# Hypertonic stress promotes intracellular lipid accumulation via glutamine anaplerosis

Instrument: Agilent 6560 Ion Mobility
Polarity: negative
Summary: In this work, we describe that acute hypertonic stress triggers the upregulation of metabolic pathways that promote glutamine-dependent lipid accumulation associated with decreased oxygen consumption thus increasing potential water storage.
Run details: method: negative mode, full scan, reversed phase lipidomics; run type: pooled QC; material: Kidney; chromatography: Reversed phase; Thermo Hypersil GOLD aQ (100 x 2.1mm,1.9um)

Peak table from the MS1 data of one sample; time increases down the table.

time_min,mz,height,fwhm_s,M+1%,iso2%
20.42,255.0022,1.1e4,12,-,-
20.44,305.0058,1.5e4,20,-,-
20.44,283.0030,1.5e4,168,-,-
20.46,222.9987,1.0e4,62,-,-
20.46,218.9967,1.0e4,13,-,-
20.47,1013.0642,1.2e4,434,-,-
20.47,251.0022,1.2e4,16,-,-
20.49,487.0195,2.0e4,446,-,-
20.49,347.0073,1.3e4,35,-,-
20.49,243.0041,9.9e3,13,-,-
20.49,200.9993,7.8e3,15,-,-
20.51,1121.0729,8.7e3,359,-,-
20.52,259.0009,2.3e4,449,-,-
20.54,369.0043,1.8e4,63,-,-
20.57,383.0117,1.9e4,390,-,-
20.57,725.0403,1.5e4,445,-,-
20.57,221.0028,7.8e3,8,-,-
20.59,325.1849,1.7e4,398,-,-
20.59,170.9876,9.1e3,47,-,-
20.61,537.0221,1.6e4,445,-,-
20.62,242.9910,1.5e4,20,-,-
20.62,243.1598,1.2e4,396,-,-
20.64,242.9875,1.5e4,17,-,-
20.64,266.9984,1.3e4,22,-,-
20.64,230.9974,1.2e4,10,-,-
20.64,271.0032,1.2e4,18,-,-
20.64,804.5739,8.4e3,11,-,-
20.64,489.2710,7.8e3,28,-,-
20.66,297.0013,1.4e4,242,-,-
20.67,313.0056,1.6e4,362,-,-
20.69,303.0000,1.2e4,9,-,-
20.69,265.0087,1.1e4,50,-,-
20.69,260.9963,9.6e3,24,-,-
20.71,499.0195,1.6e4,444,-,-
20.74,387.0147,1.7e4,149,-,-
20.74,495.0196,1.5e4,144,-,-
20.76,337.0077,1.5e4,17,-,-
20.76,295.0017,1.4e4,30,-,-
20.76,411.0114,1.4e4,40,-,-
20.77,371.0096,1.6e4,447,-,-
